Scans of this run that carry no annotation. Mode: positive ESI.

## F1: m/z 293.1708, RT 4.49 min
99.0832 26
149.0686 27
165.0906 20
175.1124 23
183.0905 54
194.0806 20
219.1435 19
240.0702 21
277.1883 24
293.1722 100

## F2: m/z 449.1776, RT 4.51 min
241.1442 4
261.1201 5
333.0725 4
333.1078 6
412.2489 6
415.2341 4
429.2192 4
431.2261 4
447.2324 8
449.1782 100

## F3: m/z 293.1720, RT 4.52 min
111.0792 31
133.0708 27
149.0946 20
157.1004 22
183.1010 34
235.1319 29
263.2311 21
275.1987 40
276.2025 31
293.1713 100

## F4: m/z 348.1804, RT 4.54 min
105.0206 59
110.0597 40
157.1307 44
177.1301 49
198.1495 46
205.0839 44
219.0647 41
226.1430 42
306.2437 47
348.1812 100

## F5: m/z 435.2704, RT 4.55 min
183.1079 8
189.1171 7
191.1053 5
225.1152 7
320.2029 6
415.2060 7
415.2342 6
417.2015 7
433.2555 33
435.2736 100

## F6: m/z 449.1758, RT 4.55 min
149.0218 36
149.0610 59
193.0864 36
227.1247 43
241.1463 34
259.1498 39
411.2246 38
429.2502 52
447.2654 33
449.1762 100

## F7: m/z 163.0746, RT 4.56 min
105.0335 34
163.0781 100

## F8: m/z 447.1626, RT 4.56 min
149.0202 41
149.0591 100
193.0867 61
227.1220 18
237.0707 27
241.1446 27
259.1635 13
341.1085 16
429.2444 39
445.2274 15

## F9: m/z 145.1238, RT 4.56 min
89.0606 25
98.9773 12
103.0734 14
123.0091 12
125.0996 7
127.0383 12
145.1211 100

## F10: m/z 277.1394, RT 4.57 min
145.0652 21
159.0923 27
195.1063 30
209.1103 19
209.1424 24
213.1411 21
229.9700 19
259.1325 36
275.1599 25
277.1424 100

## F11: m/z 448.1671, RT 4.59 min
149.0242 22
149.0593 100
193.0574 16
193.0840 52
237.0685 38
241.1423 24
327.1418 23
341.0788 17
341.1088 18
429.2530 39

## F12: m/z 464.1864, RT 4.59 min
81.0735 73
165.1312 69
267.1609 75
323.1419 76
404.2062 71
411.1951 85
447.2393 72
461.2327 78
461.2956 100
464.1871 75

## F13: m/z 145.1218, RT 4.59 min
103.0729 26
145.1228 100

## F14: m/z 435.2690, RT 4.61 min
183.0853 4
335.1792 4
349.1935 4
375.1599 5
415.2354 6
416.2071 4
417.2651 5
433.2229 18
433.2553 14
435.2696 100

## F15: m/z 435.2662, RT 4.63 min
109.1053 4
171.1083 5
217.1657 3
235.1296 4
239.0726 3
247.1298 5
401.2579 5
433.1723 9
433.2527 18
435.2702 100

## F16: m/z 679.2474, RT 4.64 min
335.1827 4
335.2160 7
337.1030 58
338.1022 10
365.0404 5
365.1347 100
365.2199 4
366.1397 19
367.1128 4
367.1401 5

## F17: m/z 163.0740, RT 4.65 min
104.9935 9
105.0316 23
121.0288 11
121.1017 14
163.0731 100

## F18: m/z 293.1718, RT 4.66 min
111.0802 47
123.0765 49
131.0854 45
181.1171 38
209.1202 100
221.1177 48
255.1259 40
275.1522 43
275.1817 46
291.1608 51

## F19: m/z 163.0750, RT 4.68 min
105.0344 100
163.0736 97

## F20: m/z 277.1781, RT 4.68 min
123.1213 11
160.9875 12
199.1566 9
215.1606 11
233.1333 11
251.0817 11
275.0884 9
275.1670 13
275.2780 18
277.1805 100

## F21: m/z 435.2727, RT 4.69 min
119.0826 9
233.1426 10
234.1251 10
276.0805 12
355.2544 10
415.2044 17
417.2701 13
433.2015 32
433.2588 70
435.2745 100

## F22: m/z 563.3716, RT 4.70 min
233.0711 4
337.1171 5
353.0577 4
353.1037 9
366.1382 4
415.2429 4
447.2525 4
561.2371 5
561.3373 15
563.3714 100

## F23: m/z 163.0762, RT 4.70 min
105.0370 35
163.0744 100

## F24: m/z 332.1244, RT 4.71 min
125.0967 10
133.0934 8
149.0570 78
165.0547 100
166.0540 22
171.0949 14
189.1123 54
279.2312 9
313.1987 28
315.1318 12

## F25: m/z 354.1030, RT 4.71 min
107.0914 26
153.1233 21
165.1304 34
167.1091 29
209.1491 21
215.1953 22
334.2216 23
352.1783 27
352.2283 33
354.1016 100

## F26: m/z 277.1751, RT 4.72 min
105.0625 8
109.0677 5
109.1051 7
119.0701 6
189.1601 7
193.1579 6
253.9151 5
258.2894 4
275.2628 7
277.1775 100

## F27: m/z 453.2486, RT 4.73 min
171.1063 7
209.1207 6
227.1080 6
227.1301 12
269.1753 5
291.2022 5
363.2142 5
391.2188 5
451.2675 22
453.2472 100

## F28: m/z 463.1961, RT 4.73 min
189.0948 5
255.1575 4
267.1619 4
293.1695 4
347.1112 4
407.2043 4
442.2358 4
461.2218 5
461.2829 7
463.1939 100

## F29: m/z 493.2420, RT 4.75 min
121.1064 24
189.1127 23
239.1307 25
277.1858 26
334.1713 36
337.1110 23
381.2242 23
433.2195 24
491.2327 31
491.2670 100

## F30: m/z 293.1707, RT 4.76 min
95.0865 11
137.0995 12
149.1309 10
163.1113 12
169.0984 10
181.1268 11
183.1017 23
214.0602 13
277.2174 11
293.1665 100

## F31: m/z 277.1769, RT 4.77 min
91.0543 6
125.9692 4
159.0333 4
165.0870 5
167.0226 5
191.1099 6
218.1336 7
233.1317 7
261.1167 5
277.1768 100

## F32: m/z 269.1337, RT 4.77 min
97.0980 9
112.0857 12
149.0599 9
151.1044 11
167.0812 10
216.1810 10
251.1316 10
251.1766 11
253.1758 10
269.1318 100

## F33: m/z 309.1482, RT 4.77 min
171.0832 13
235.0685 15
236.1748 17
247.0736 28
261.1914 15
291.1955 13
292.1803 18
307.1338 14
307.1967 14
309.1498 100

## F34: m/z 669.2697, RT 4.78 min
169.1035 9
227.1433 6
337.1105 6
429.1954 5
489.2009 7
549.2174 7
609.2524 14
610.2175 4
667.3669 7
669.2698 100

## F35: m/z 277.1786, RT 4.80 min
107.0888 16
135.1208 13
149.1108 19
159.1084 13
166.8520 13
215.1748 13
245.0786 21
259.2009 13
261.2201 16
277.1779 100

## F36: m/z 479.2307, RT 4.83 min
97.0986 6
119.0720 6
193.1253 6
233.0160 11
233.0755 100
234.0871 7
269.1375 24
463.3079 6
477.2796 9
479.2312 6

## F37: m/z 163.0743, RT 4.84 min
105.0315 31
163.0740 100

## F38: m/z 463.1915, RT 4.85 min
183.1008 6
255.0915 4
261.1197 5
307.1245 4
341.1588 9
447.2811 7
461.1844 5
461.2528 6
461.2938 6
463.1920 100

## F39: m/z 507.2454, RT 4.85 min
167.1098 11
245.1076 11
261.0659 12
261.1077 100
262.1209 12
291.1564 14
505.2003 13
505.2617 28
505.3156 24
507.2523 17

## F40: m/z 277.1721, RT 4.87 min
96.0434 6
109.0995 9
127.1141 5
153.1268 5
215.0071 6
222.1501 5
233.2271 5
254.9812 5
261.1808 7
277.1761 100

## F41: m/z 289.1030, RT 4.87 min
107.0684 12
166.0937 10
191.0460 9
207.2177 9
217.1936 8
235.1458 8
236.2099 9
253.2149 10
273.1864 8
289.1050 100

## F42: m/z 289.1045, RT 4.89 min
101.0615 12
105.0290 19
109.0993 15
165.0998 14
171.1010 11
213.0412 11
247.0701 12
251.1721 12
271.1931 12
289.1035 100

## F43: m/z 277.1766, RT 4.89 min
113.0530 11
121.0978 9
127.1142 9
139.1184 8
149.0990 7
149.1303 7
160.0793 10
183.0873 10
183.1069 12
277.1761 100

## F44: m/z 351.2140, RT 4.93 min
119.0747 38
190.0854 32
202.1048 27
203.1517 27
215.1818 31
227.1476 37
251.1739 31
307.1676 35
333.1675 34
349.1935 100

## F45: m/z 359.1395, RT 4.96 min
105.0252 17
125.0992 11
149.0589 14
163.0705 72
164.0775 27
165.0910 12
277.2593 13
341.1784 12
357.2602 12
359.1416 100

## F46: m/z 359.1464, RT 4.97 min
91.0552 24
105.0251 29
131.0727 27
161.0817 37
161.1008 31
163.0372 40
163.0723 100
183.1205 24
183.1406 26
193.1262 24

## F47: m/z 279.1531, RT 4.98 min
101.0514 100
110.0971 55
139.0418 64
165.1113 67
165.1306 78
217.0737 58
261.2072 62
263.2301 67
275.1126 54
277.2184 69

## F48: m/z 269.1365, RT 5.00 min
93.0601 9
111.0326 8
169.1239 9
179.1837 9
193.0777 10
223.1939 10
233.1786 9
256.0657 10
267.1474 13
269.1334 100

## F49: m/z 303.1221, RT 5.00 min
123.0744 5
149.0572 15
150.0690 5
163.0743 11
244.1092 6
249.2363 7
285.0822 5
301.1008 5
301.1407 5
303.1214 100

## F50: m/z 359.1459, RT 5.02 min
143.1052 9
147.0455 29
149.0448 16
157.1327 9
163.0767 100
206.0689 10
253.0846 10
277.2151 10
323.2564 12
359.1429 68

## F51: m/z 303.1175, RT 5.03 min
109.0449 69
113.0615 97
155.1031 80
167.1337 100
183.0858 89
196.0064 70
261.1930 77
267.2036 70
275.1656 95
301.2132 69

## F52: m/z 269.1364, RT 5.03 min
93.0634 19
95.0832 16
141.0519 13
141.1280 25
153.1201 17
224.2006 16
251.1904 21
267.1511 23
267.2678 19
269.1339 100

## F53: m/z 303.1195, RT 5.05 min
109.1009 16
145.0861 12
149.0652 12
247.1043 10
267.2078 12
279.0893 9
283.0829 9
301.1588 13
301.1845 9
303.1153 100

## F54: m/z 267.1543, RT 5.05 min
101.0189 7
107.0814 8
139.1177 10
155.1078 8
162.1200 9
164.1147 7
226.0926 7
249.1657 9
251.1940 25
267.1514 100

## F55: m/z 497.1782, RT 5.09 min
129.0497 1
233.0731 10
234.0821 1
261.1088 4
277.0719 3
381.0892 9
382.1016 2
463.3568 1
495.2891 1
497.1755 100

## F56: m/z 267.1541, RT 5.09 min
124.0433 12
131.0820 6
165.1275 6
167.0969 8
248.1372 6
251.1305 12
251.1647 6
267.1556 100

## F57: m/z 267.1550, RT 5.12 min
153.0234 5
165.1258 4
181.1074 9
243.0202 5
249.1435 13
249.1855 5
249.2763 6
251.1436 7
265.1349 4
267.1542 100

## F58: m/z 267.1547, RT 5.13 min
128.1169 14
149.1310 9
183.0985 16
186.0966 9
191.0943 9
203.0687 11
220.1705 10
221.1422 11
249.1564 12
267.1550 100

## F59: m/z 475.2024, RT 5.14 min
105.0331 24
149.0273 38
163.0773 100
179.1414 19
249.1863 20
261.1071 28
262.1154 24
295.1162 20
460.2492 20
475.1957 66

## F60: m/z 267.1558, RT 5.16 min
99.0433 13
105.0725 12
107.0889 22
197.0971 18
215.0204 15
249.1813 18
251.1992 28
265.0650 21
265.1687 17
267.1549 100

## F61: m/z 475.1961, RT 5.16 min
163.0714 100
189.0650 39
207.1334 24
221.1111 45
234.0510 31
237.0764 26
258.1513 23
345.2145 24
459.2740 29
473.2660 43

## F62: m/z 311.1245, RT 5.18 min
96.9945 18
122.0784 19
203.1268 19
211.1721 23
249.1016 23
277.2053 28
291.1895 43
295.2271 67
309.1646 21
311.1258 100

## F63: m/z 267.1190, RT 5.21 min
93.0741 6
99.0586 6
166.1524 6
207.1442 4
232.1503 4
247.2249 6
249.1884 4
265.1064 11
265.1734 7
267.1209 100

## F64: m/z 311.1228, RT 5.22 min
97.1019 35
111.0784 22
123.1150 21
161.0944 21
205.0705 20
207.1342 29
291.1927 79
292.1971 33
309.1800 35
311.1258 100

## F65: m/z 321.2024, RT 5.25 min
164.0839 10
186.1570 9
189.0663 9
219.1332 10
249.1398 11
267.1943 8
279.1586 12
305.2346 8
319.1903 11
321.1996 100

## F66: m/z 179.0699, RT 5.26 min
123.0300 13
179.0677 100

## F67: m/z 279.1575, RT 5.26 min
81.0670 13
91.0532 12
191.1509 11
223.1102 11
233.2239 15
261.2174 16
263.2062 13
277.1035 13
277.1838 13
279.1560 100

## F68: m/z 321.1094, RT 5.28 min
140.9793 5
147.0793 6
165.0749 5
227.1100 6
301.2021 6
303.2133 9
304.2497 5
305.1803 7
319.3083 17
321.1100 100

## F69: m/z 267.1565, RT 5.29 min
121.1031 14
131.0871 11
146.1532 13
174.1119 12
177.0526 13
179.1761 12
247.1934 10
247.2269 10
265.1594 13
267.1540 100

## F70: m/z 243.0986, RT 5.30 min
110.0937 7
123.1183 5
139.1050 6
163.1492 5
191.1749 7
201.2035 7
207.1408 6
227.2004 7
236.0915 8
243.0958 100

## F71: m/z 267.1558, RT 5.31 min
121.0619 14
151.0660 17
169.1264 18
183.0081 10
213.1247 10
239.1551 16
249.1711 10
264.0326 10
265.1769 21
267.1542 100

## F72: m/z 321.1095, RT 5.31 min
123.0843 44
127.1087 57
154.1245 44
205.1727 43
281.1364 56
285.0960 60
305.1858 51
319.1813 53
319.2878 45
319.3117 100

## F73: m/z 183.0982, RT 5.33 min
93.0455 17
95.0814 5
106.0381 22
125.0589 28
167.0314 28
183.0984 100

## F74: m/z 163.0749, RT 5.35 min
105.0334 95
106.0376 19
145.0632 21
163.0722 100

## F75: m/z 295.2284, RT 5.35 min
107.0875 32
119.0439 26
155.0854 23
173.1314 21
233.2295 23
249.1909 31
249.2162 46
277.2135 100
279.1687 21
279.2356 54

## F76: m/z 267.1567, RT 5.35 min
187.0873 53
210.1392 81
213.1249 91
215.0204 57
215.9870 57
231.1618 53
248.1339 100
249.1732 87
251.2078 96
253.1962 43

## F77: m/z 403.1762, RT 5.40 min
95.0456 5
105.0343 12
149.0577 100
150.0621 12
163.0704 7
167.0890 6
193.0672 8
201.1403 5
214.9974 6
369.2635 5

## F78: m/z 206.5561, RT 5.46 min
91.0240 6
105.0297 100
111.9855 32
149.0847 24
150.1044 23
160.9826 34
176.9946 31
179.0014 24
195.0215 27

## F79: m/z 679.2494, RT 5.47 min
337.1015 49
338.1057 7
339.0953 2
363.1217 8
365.1329 100
365.2244 5
366.1336 21
367.1526 2
367.2167 2
677.4293 2

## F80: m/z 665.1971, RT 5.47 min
149.0552 4
337.0299 4
337.1021 100
338.1054 15
339.1100 4
349.1897 6
351.0770 3
352.0834 3
353.0790 15
354.0831 4

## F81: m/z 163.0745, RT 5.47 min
75.0273 17
91.0520 15
101.0595 12
105.0292 21
163.0730 100

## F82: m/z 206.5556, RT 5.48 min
105.0338 100
106.0401 8
159.1160 7
160.9915 10
165.0896 9
187.1045 9
195.0567 17
195.9397 9
197.0159 11
204.0456 8

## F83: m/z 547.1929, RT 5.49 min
227.1163 2
233.0784 11
234.0641 3
261.0969 3
337.0187 4
337.1025 100
338.1066 14
545.1523 2
545.2112 2
545.3375 6

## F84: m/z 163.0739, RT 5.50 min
105.0350 86
163.0723 100

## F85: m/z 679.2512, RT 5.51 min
337.1043 51
338.1042 10
355.2882 2
363.1196 3
365.1335 100
365.2385 2
366.1337 19
367.1296 2
367.1504 2
677.3624 3

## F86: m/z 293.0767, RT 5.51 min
105.0330 43
111.0802 75
111.1238 77
147.1055 73
149.0617 66
152.1077 48
185.0993 44
195.1363 50
276.1624 100
291.1818 61

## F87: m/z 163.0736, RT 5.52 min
104.9280 2
105.0272 53
122.0542 14
163.0721 100

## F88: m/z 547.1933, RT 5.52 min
149.0627 3
159.1181 3
228.1256 2
233.0774 16
337.1021 100
338.1052 19
378.2370 2
545.1234 2
545.1802 8
545.3114 7

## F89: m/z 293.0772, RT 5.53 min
105.0706 7
149.0590 21
150.0233 8
177.1718 8
179.0503 7
189.1024 6
277.2246 7
287.0659 7
291.2131 9
293.0779 100

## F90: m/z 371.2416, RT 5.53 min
105.0353 18
109.0654 13
179.0782 15
189.1176 31
273.2473 12
297.1388 12
313.1816 16
337.1696 15
369.2148 14
371.2370 100

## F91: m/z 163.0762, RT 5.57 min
105.0363 48
163.0730 100

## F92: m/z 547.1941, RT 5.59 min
149.0669 3
233.0501 3
233.0756 14
261.1006 5
337.1029 100
337.2365 4
338.1115 17
544.3400 3
545.2350 7
545.3304 7

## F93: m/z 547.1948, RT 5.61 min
233.0766 16
319.2354 3
337.0017 3
337.0402 5
337.1055 100
338.1076 18
423.1404 3
545.1749 11
545.2969 4
545.3536 7

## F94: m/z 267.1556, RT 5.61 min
177.1597 14
205.1132 18
211.0680 14
231.0601 13
239.2056 14
240.1959 13
249.1677 25
251.1916 13
265.2510 16
267.1569 100

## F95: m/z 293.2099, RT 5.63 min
105.0345 18
149.0463 11
151.0952 15
151.1137 10
160.9929 15
237.1617 11
253.0718 9
253.1412 58
291.1936 14
293.2055 100

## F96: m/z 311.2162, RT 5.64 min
149.0471 51
149.0613 41
181.0500 24
209.1215 24
253.1414 41
293.1667 43
293.2124 100
294.2094 35
309.1709 23
311.2183 29

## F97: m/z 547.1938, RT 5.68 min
233.0760 19
335.1887 4
337.1051 100
338.1086 14
339.1074 6
513.2338 3
527.3372 4
545.1551 5
545.2790 4
545.3475 22

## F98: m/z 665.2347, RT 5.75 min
337.1026 84
338.1073 19
339.1144 2
349.2025 3
351.1196 100
352.1230 20
353.0730 3
353.1128 2
353.1346 2
663.4177 7

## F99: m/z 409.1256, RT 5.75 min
99.0741 23
163.0642 25
277.1846 25
351.0874 17
374.2758 18
407.1364 19
407.2122 22
407.2742 27
407.3148 19
409.1248 100

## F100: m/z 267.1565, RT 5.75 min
83.0831 12
93.0573 12
98.9878 12
165.1203 14
186.0589 11
207.1320 13
223.2032 12
231.1891 14
249.2087 11
267.1603 100

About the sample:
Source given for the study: environmental samples
Instrument: maXis
Method: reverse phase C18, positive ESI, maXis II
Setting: temperate forest facility
Treatment: cadaver decomposition
Material: soil swab near human cadaver
Dataset: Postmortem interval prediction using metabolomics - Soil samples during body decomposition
